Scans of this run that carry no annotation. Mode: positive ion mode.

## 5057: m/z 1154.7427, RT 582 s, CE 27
579.219  10000 / 635.280  4717 / 747.407  4426 / 691.342  3638 / 563.224  3486 / 221.116  3479 / 745.283  2944 / 415.173  2695 / 219.173  2617 / 619.287  2499

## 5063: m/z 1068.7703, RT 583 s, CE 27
227.199  10000 / 283.261  9917 / 255.230  6816 / 148.841  505 / 148.851  353 / 111.044  330

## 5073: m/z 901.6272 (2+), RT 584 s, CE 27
227.199  10000 / 255.230  1038 / 199.168  825 / 173.498  773 / 133.085  580 / 89.059  548 / 228.203  515

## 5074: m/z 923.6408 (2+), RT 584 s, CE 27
227.199  10000 / 255.230  1849 / 173.499  1285 / 335.256  1174 / 337.271  1140 / 199.168  1107 / 133.085  704 / 228.202  604 / 171.137  579 / 89.059  567

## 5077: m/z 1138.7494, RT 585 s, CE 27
563.224  10000 / 227.199  8662 / 309.277  7656 / 731.411  5991 / 675.348  4797 / 619.286  4617 / 787.476  2629 / 729.288  1558 / 843.533  1465 / 219.173  1296

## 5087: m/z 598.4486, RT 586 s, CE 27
598.448  10000 / 318.210  7358 / 317.207  7100 / 285.241  2534 / 563.463  881 / 279.230  472 / 353.267  412 / 319.222  326 / 95.085  322 / 320.225  309

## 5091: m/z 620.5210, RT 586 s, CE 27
277.214  10000 / 335.217  8898 / 336.220  7969 / 137.059  3943 / 339.189  3818 / 161.131  3815 / 340.191  3619 / 325.209  3376 / 326.211  2974 / 151.110  2948

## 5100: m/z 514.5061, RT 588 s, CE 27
514.507  10000 / 257.265  1411 / 284.265  1147 / 256.262  862 / 285.268  778 / 258.268  735 / 283.261  499 / 229.234  193 / 312.296  141 / 228.231  140

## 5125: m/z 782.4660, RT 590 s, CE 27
184.073  10000 / 185.075  2419 / 186.076  880

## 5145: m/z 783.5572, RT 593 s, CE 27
184.072  10000 / 185.076  3313 / 186.076  2184 / 86.096  368

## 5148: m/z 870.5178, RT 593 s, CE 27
619.466  10000 / 743.458  4512 / 802.531  4243 / 146.981  3323 / 597.484  1516 / 86.096  1042

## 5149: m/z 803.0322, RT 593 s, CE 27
619.466  10000 / 146.981  6035 / 743.458  2297 / 620.469  2258 / 597.484  1946 / 86.096  1605 / 184.072  1157 / 744.462  565 / 598.488  410

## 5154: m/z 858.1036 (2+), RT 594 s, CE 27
227.199  10000 / 283.017  2318 / 255.230  1176 / 228.202  1027 / 199.168  910 / 133.085  629 / 89.059  516 / 173.498  414

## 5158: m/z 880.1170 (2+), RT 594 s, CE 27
227.199  10000 / 602.519  3281 / 255.230  1385 / 199.168  1081 / 228.202  898 / 171.137  891 / 133.085  767 / 283.262  742 / 89.059  740 / 601.515  726

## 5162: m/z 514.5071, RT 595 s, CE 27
514.507  10000 / 257.265  1300 / 284.265  1016 / 256.262  768 / 285.268  679 / 258.268  659 / 283.261  439 / 229.234  317 / 312.296  227 / 313.299  219

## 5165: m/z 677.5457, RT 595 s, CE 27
184.072  10000 / 185.076  2961 / 186.076  1273

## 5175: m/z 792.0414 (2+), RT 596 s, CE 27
184.072  10000 / 619.466  2749 / 802.531  1809 / 743.458  1479 / 146.981  1102 / 620.469  914 / 780.549  771 / 803.534  674 / 86.096  602 / 744.461  594

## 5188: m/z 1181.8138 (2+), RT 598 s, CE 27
184.072  10000 / 619.466  3647 / 802.530  3528 / 743.458  2561 / 780.549  1670 / 803.532  1272 / 173.504  1271 / 620.469  1184 / 146.981  1139 / 86.096  873

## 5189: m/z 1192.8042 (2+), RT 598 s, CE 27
802.531  10000 / 619.466  9990 / 743.457  7295 / 803.534  3618 / 146.981  2893 / 620.469  2561 / 744.461  2217 / 86.096  1437 / 597.484  1110 / 173.503  1000

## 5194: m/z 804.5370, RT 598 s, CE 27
184.072  10000 / 621.473  3804 / 146.981  2415 / 620.469  1068 / 745.465  990 / 86.096  955 / 599.491  693 / 804.538  663 / 619.466  422

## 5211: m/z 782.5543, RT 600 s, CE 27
184.072  10000 / 185.076  2317 / 186.076  870 / 86.096  359

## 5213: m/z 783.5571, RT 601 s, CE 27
184.072  10000 / 185.076  3145 / 186.076  2214 / 86.096  394

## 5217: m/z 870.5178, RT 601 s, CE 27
619.466  10000 / 743.457  4380 / 802.531  4221 / 146.981  3350 / 597.484  1486 / 86.096  1005

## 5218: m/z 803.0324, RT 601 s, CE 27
619.466  10000 / 146.981  5850 / 184.072  2360 / 743.458  2231 / 620.469  2189 / 597.484  1813 / 86.096  1626 / 744.462  570 / 598.488  424

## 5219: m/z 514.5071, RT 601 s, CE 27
514.507  10000 / 257.265  1315 / 284.265  1029 / 256.262  853 / 285.268  717 / 258.268  673 / 283.261  488 / 229.234  238 / 312.296  233 / 228.231  193

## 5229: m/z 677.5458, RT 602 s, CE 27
184.072  10000 / 185.076  3167 / 186.076  1360

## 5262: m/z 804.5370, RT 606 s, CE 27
184.072  10000 / 621.473  2759 / 146.981  1658 / 86.096  733 / 620.469  721 / 745.465  709 / 599.491  541 / 804.536  402 / 185.076  348

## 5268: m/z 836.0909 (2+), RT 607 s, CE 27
227.199  10000 / 575.500  7358 / 576.503  2778 / 283.261  2411 / 255.230  2004 / 171.137  1705 / 228.203  1268 / 173.502  1248 / 199.168  1172 / 133.085  841

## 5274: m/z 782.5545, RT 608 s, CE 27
184.072  10000 / 185.076  2249 / 186.076  816 / 86.096  343

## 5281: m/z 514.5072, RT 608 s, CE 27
514.507  10000 / 257.265  1411 / 284.265  1071 / 256.262  850 / 285.268  839 / 258.268  617 / 283.261  458 / 229.234  176 / 228.231  132 / 312.296  117

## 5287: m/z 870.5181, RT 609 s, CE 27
619.466  10000 / 802.531  4248 / 743.458  4163 / 146.981  3350 / 597.484  1725 / 86.096  1147 / 184.072  473 / 148.844  425 / 171.136  424 / 227.199  390

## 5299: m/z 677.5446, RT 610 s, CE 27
184.072  10000 / 185.076  2334 / 186.076  1216 / 130.049  411

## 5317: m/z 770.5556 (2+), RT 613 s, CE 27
184.072  10000 / 185.076  2124 / 227.199  1627 / 195.002  1588 / 770.556  962 / 186.076  816 / 228.202  412 / 601.515  374

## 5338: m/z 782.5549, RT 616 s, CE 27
184.072  10000 / 185.076  1876 / 186.076  675 / 86.096  370

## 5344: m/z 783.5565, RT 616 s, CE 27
184.072  10000 / 185.076  2494 / 186.076  1456 / 86.096  382

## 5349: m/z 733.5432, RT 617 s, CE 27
184.072  10000 / 185.076  3542 / 186.076  2764 / 187.080  332

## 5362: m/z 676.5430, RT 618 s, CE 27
184.072  10000 / 185.076  1503

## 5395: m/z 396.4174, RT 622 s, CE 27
396.417  10000 / 228.231  190

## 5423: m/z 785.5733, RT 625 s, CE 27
184.073  10000 / 185.075  3538 / 186.076  2527 / 86.096  361

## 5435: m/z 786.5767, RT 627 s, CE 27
184.072  10000 / 186.077  4121 / 185.076  4082 / 601.515  1537 / 187.080  955 / 86.096  483

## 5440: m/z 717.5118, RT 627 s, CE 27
184.072  10000 / 576.494  6157 / 574.488  1598 / 575.491  1209 / 95.085  369 / 130.049  344 / 129.065  310

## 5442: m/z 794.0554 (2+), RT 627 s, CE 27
184.072  10000 / 621.482  2800 / 804.547  2037 / 745.473  1598 / 146.981  1118 / 782.565  972 / 622.485  916 / 805.550  762 / 746.477  639 / 86.096  594

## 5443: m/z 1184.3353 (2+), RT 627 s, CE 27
184.072  10000 / 804.547  4565 / 621.482  3125 / 745.473  2537 / 782.565  2388 / 146.981  879 / 86.096  778 / 805.550  746 / 173.497  623 / 599.499  585

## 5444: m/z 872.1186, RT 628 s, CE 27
227.199  10000 / 255.230  5732 / 621.481  1831 / 228.203  1226 / 804.544  1166 / 599.498  1073 / 745.473  1048 / 89.059  934 / 283.262  875 / 133.085  751

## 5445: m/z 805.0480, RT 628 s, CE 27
621.482  10000 / 146.981  5889 / 745.474  2484 / 622.485  2028 / 599.500  1986 / 86.096  1523 / 746.477  600 / 465.235  519 / 600.504  419

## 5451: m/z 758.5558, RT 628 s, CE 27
184.072  10000 / 185.076  2432 / 186.077  970 / 86.096  302

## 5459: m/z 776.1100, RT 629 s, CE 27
184.072  10000 / 575.500  2092 / 601.517  1641 / 590.520  1482 / 576.504  1222 / 86.060  903 / 406.478  856 / 406.420  761 / 80.010  677 / 718.575  617

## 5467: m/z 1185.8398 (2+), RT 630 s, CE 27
184.072  10000 / 804.547  2058 / 805.550  2052 / 621.481  1750 / 622.485  1453 / 745.473  1378 / 746.477  1218 / 782.565  1027 / 783.569  1012 / 146.981  1008

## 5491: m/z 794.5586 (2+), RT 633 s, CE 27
184.072  10000 / 621.482  1825 / 622.485  1676 / 805.550  1382 / 804.547  1130 / 146.981  1091 / 746.477  1078 / 745.474  1014 / 185.076  737 / 86.096  617

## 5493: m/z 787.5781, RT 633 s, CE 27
184.072  10000 / 186.077  5337 / 185.076  4250 / 602.519  3647 / 187.080  1692 / 601.515  689 / 188.081  558 / 86.096  536

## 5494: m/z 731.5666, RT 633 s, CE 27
184.072  10000 / 185.076  721

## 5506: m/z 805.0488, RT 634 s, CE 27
621.482  10000 / 146.981  6113 / 745.474  2544 / 599.500  2024 / 622.485  1990 / 86.096  1522 / 746.477  562 / 465.235  449 / 600.504  391

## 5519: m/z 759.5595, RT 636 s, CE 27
184.072  10000 / 185.076  3257 / 186.077  2292 / 86.096  348

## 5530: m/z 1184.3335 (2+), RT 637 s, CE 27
184.072  10000 / 804.547  4014 / 621.481  3154 / 745.473  2610 / 782.565  2192 / 146.981  1057 / 86.096  738 / 805.549  673 / 173.498  556 / 746.478  496

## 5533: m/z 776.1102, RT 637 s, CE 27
184.072  10000 / 590.521  2126 / 601.516  1464 / 575.498  991 / 86.060  845 / 762.101  707 / 182.964  704 / 80.946  696 / 645.146  687 / 391.668  655

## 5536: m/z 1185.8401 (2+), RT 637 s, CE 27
184.072  10000 / 805.550  2239 / 804.546  2134 / 621.482  1940 / 622.485  1772 / 746.477  1543 / 745.473  1534 / 783.569  1232 / 782.565  1186 / 146.981  1052

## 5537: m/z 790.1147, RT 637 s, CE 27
184.072  10000 / 601.514  8701 / 95.085  1132 / 185.076  1021 / 406.246  787 / 406.103  764 / 161.008  729 / 254.933  672 / 135.116  668 / 344.013  664

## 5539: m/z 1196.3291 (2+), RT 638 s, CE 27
804.546  10000 / 621.482  8989 / 805.550  7017 / 745.473  6768 / 622.485  5430 / 563.224  4214 / 746.477  4041 / 146.981  3325 / 730.289  3171 / 564.227  3047

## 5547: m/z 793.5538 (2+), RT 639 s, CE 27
184.072  10000 / 621.482  3198 / 804.547  2484 / 745.473  1885 / 782.565  1107 / 146.981  1090 / 86.096  594 / 622.485  495 / 599.500  464 / 805.550  400

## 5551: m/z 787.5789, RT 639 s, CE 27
184.072  10000 / 186.076  5024 / 185.076  4048 / 602.519  3232 / 187.080  1382 / 601.515  933 / 86.096  494 / 188.081  398

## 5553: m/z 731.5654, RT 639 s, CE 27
184.072  10000 / 185.076  569

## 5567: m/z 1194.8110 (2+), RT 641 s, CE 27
563.224  10000 / 729.286  8774 / 731.411  7139 / 675.349  6387 / 619.286  5703 / 785.349  3721 / 787.473  1841 / 841.411  1740 / 843.536  1609 / 899.598  1572

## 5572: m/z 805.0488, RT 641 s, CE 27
621.482  10000 / 146.981  6050 / 745.473  2532 / 622.485  2111 / 599.500  2010 / 86.096  1545 / 746.477  635 / 465.235  440 / 600.503  423

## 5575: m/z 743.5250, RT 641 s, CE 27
602.509  10000 / 184.072  6753 / 600.503  2249 / 601.506  1605 / 95.085  671 / 185.076  471 / 81.069  424 / 264.240  324 / 109.101  306

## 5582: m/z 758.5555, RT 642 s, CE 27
184.072  10000 / 185.076  2299 / 186.076  916 / 86.096  324

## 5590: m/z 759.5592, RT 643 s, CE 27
184.072  10000 / 185.076  3213 / 186.076  2150 / 86.096  379

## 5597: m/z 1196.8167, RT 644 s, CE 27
564.227  10000 / 563.224  6929 / 565.230  4792 / 732.414  4639 / 621.481  4631 / 620.290  4607 / 676.352  4502 / 733.417  3787 / 622.485  3733 / 677.355  3457

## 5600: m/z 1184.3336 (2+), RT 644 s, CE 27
184.072  10000 / 804.546  4504 / 621.481  3291 / 782.565  2471 / 745.473  2377 / 146.981  1216 / 805.549  1034 / 746.476  609 / 622.484  607 / 86.096  596

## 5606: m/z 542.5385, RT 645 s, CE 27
542.538  10000 / 285.296  975 / 284.265  785 / 286.299  602 / 284.293  522 / 285.268  469 / 257.265  448 / 283.261  414 / 312.296  395 / 256.262  295

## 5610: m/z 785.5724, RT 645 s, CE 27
184.072  10000 / 185.075  3413 / 186.076  2435 / 86.096  385

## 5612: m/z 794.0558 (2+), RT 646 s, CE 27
184.072  10000 / 621.481  2644 / 804.546  1868 / 745.473  1558 / 146.981  1240 / 782.565  886 / 622.485  858 / 805.550  773 / 746.477  603 / 86.096  573

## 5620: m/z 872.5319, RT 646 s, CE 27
621.481  10000 / 804.546  4971 / 745.473  4824 / 146.981  3403 / 599.499  1975 / 86.096  1115 / 575.499  576 / 184.072  441 / 227.199  373

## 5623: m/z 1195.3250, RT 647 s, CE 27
563.224  10000 / 619.286  4517 / 675.349  4370 / 731.411  4290 / 729.286  2654 / 219.173  1964 / 564.228  1301 / 787.474  1210 / 732.414  900 / 843.536  889

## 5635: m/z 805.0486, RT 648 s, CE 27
621.482  10000 / 146.981  6240 / 745.474  2463 / 599.500  2115 / 622.485  2015 / 86.096  1511 / 746.477  583 / 465.235  479 / 600.504  419

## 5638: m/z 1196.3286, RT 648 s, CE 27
563.224  10000 / 564.228  8730 / 732.414  5063 / 676.352  4705 / 620.290  4590 / 619.286  4109 / 675.349  3745 / 731.411  3208 / 621.482  2937 / 219.173  2913

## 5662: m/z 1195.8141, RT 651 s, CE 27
563.224  10000 / 564.227  7520 / 732.414  4580 / 676.352  4346 / 620.290  3855 / 619.286  3662 / 675.349  3555 / 621.481  3118 / 731.411  3064 / 730.290  2986

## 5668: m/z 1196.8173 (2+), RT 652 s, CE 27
730.290  10000 / 564.227  9907 / 731.293  7134 / 732.414  7056 / 676.352  6821 / 563.224  6602 / 733.417  5898 / 620.290  5859 / 565.231  4993 / 804.546  4170

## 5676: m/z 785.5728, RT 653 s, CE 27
184.072  10000 / 185.076  3384 / 186.076  2335 / 86.096  418

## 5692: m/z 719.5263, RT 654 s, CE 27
578.509  10000 / 184.072  5303 / 576.503  2585 / 577.506  1827 / 95.085  536 / 81.070  431 / 109.101  333

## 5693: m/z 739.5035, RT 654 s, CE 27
598.485  10000 / 164.007  8320 / 576.503  4304 / 120.965  3931 / 696.461  2634 / 739.503  1685 / 597.482  724 / 165.011  465 / 616.494  330 / 439.219  303

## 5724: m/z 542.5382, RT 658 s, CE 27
542.538  10000 / 257.265  1124 / 312.296  875 / 256.262  721 / 313.299  712 / 258.268  486 / 285.296  369 / 311.292  355 / 284.265  285 / 286.299  229

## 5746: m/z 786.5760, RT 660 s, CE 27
184.072  10000 / 185.076  2368 / 186.076  2145 / 601.515  1140 / 187.080  476 / 86.096  396 / 603.532  323

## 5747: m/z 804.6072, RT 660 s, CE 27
621.481  10000 / 146.981  5166 / 184.072  3047 / 745.473  2512 / 197.080  2213 / 599.499  2062 / 86.096  1504 / 465.234  439

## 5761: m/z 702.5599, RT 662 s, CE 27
184.072  10000 / 185.076  1257 / 522.521  395 / 561.484  347

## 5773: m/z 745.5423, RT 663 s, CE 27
184.072  10000 / 604.525  909

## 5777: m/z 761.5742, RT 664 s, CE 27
184.072  10000 / 185.075  3650 / 186.076  2705 / 86.096  336 / 187.080  334

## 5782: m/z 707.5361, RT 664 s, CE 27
184.072  10000 / 185.076  2396 / 186.076  1527 / 187.080  330

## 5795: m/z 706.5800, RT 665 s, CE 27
184.072  10000 / 185.076  2125 / 186.076  1571

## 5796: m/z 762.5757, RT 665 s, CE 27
184.072  10000 / 186.076  4539 / 185.076  4514 / 187.080  1090 / 86.096  440

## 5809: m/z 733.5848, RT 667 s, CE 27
184.072  10000 / 185.076  1099

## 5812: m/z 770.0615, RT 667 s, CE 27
184.072  10000 / 628.534  1399 / 597.482  757 / 146.981  691 / 86.096  492 / 721.473  303

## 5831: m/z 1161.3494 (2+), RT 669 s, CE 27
184.072  10000 / 780.547  2839 / 597.481  1793 / 758.565  1580 / 721.474  1544 / 806.563  1239 / 146.981  955 / 784.580  712 / 781.551  696 / 623.496  684

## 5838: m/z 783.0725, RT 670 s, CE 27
184.072  10000 / 86.096  367

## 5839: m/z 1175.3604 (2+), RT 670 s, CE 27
184.072  10000 / 806.561  1637 / 623.497  1266 / 807.565  1194 / 146.981  1064 / 780.546  991 / 747.489  933 / 784.580  925 / 624.500  782 / 748.492  737

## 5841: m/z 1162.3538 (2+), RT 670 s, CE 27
184.072  10000 / 780.546  1860 / 781.550  1404 / 597.482  1187 / 721.473  1179 / 758.565  1014 / 806.562  917 / 146.981  880 / 86.096  688 / 598.485  679

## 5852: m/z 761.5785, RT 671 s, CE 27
184.072  10000 / 185.076  3525 / 186.077  2668 / 86.096  341 / 187.080  320

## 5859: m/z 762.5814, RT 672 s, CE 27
184.072  10000 / 186.076  4551 / 185.076  4526 / 187.080  1018 / 86.096  477

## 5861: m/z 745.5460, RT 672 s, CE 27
184.072  10000 / 604.525  900

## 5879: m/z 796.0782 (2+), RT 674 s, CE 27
184.072  10000 / 623.497  2461 / 806.562  1995 / 747.489  1567 / 146.981  1115 / 784.580  906 / 807.565  790 / 624.500  757 / 748.492  597 / 86.096  577

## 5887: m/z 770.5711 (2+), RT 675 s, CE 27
184.072  10000 / 770.564  751 / 629.538  596

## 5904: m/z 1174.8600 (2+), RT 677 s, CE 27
184.072  10000 / 806.562  2274 / 623.497  1675 / 747.489  1436 / 780.546  1243 / 784.580  1184 / 146.981  1075 / 807.565  808 / 597.482  805 / 86.096  725

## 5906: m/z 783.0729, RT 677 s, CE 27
184.072  10000 / 86.096  357

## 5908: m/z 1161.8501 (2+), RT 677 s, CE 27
184.072  10000 / 780.547  2172 / 721.473  1456 / 597.481  1418 / 173.500  1277 / 758.565  1223 / 806.561  1091 / 146.981  945 / 623.497  825 / 747.488  792

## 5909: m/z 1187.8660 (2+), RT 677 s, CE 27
184.072  10000 / 806.562  3452 / 623.497  2405 / 747.489  2151 / 784.580  1859 / 807.565  1196 / 146.981  1124 / 748.493  631 / 624.501  608 / 86.096  599

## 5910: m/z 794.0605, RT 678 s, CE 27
146.981  10000 / 623.497  5581 / 597.481  5405 / 184.072  4697 / 86.096  2759 / 721.473  2260 / 624.499  2216 / 780.547  1525 / 598.484  1490 / 747.489  1412

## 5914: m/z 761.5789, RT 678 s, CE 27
184.072  10000 / 185.076  3506 / 186.076  2629 / 86.096  406 / 187.080  321

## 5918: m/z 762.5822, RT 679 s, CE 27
184.072  10000 / 186.076  4346 / 185.076  4238 / 187.080  995 / 86.096  493 / 762.574  302

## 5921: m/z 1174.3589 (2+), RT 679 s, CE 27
184.072  10000 / 806.562  2708 / 623.496  1765 / 780.546  1646 / 747.488  1487 / 784.580  1345 / 146.981  1108 / 597.481  1049 / 721.473  909 / 758.565  762

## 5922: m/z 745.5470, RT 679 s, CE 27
184.072  10000 / 604.525  951

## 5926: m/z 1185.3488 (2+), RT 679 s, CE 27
806.562  10000 / 623.497  6426 / 747.489  6079 / 780.547  4905 / 721.473  3401 / 597.480  3250 / 146.981  3049 / 173.498  2091 / 807.564  1680 / 86.096  1317

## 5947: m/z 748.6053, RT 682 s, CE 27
184.072  10000 / 185.076  1572

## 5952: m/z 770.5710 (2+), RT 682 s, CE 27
184.072  10000 / 770.567  896 / 629.537  349 / 711.509  343

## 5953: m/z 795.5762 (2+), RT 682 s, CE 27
184.072  10000 / 623.497  2595 / 806.562  2234 / 747.489  1633 / 146.981  1220 / 784.581  990 / 86.096  647 / 807.566  462 / 624.500  455 / 606.550  439

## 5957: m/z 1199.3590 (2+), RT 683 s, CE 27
806.562  10000 / 623.497  8374 / 807.565  6924 / 747.489  6284 / 624.501  4268 / 146.981  3962 / 748.492  3660 / 173.498  1996 / 86.096  1927 / 601.515  1677

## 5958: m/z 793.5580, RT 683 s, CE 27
146.981  10000 / 623.497  6553 / 597.482  6079 / 219.173  3159 / 86.096  2238 / 721.475  2114 / 747.490  1870 / 780.547  1810 / 575.500  1771 / 601.516  1603

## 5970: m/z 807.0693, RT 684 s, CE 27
623.497  10000 / 146.981  6924 / 747.489  2991 / 601.515  2450 / 624.501  2043 / 86.096  1637 / 748.493  726 / 602.519  490

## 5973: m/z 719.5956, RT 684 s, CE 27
578.519  10000 / 184.072  1254 / 577.516  694 / 95.085  432 / 265.251  326 / 185.076  314

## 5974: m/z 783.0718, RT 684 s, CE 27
184.072  10000 / 86.096  364

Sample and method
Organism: Helicoverpa armigera
Acquired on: Thermo Fusion Tribrid Orbitrap
Run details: material: whole larvae; medium: artificial diet; time: mid response (12-24 h); method: positive mode; treatment: artificial diet with rCanPI-7 protease inhibitor; sample source: Mid
Study: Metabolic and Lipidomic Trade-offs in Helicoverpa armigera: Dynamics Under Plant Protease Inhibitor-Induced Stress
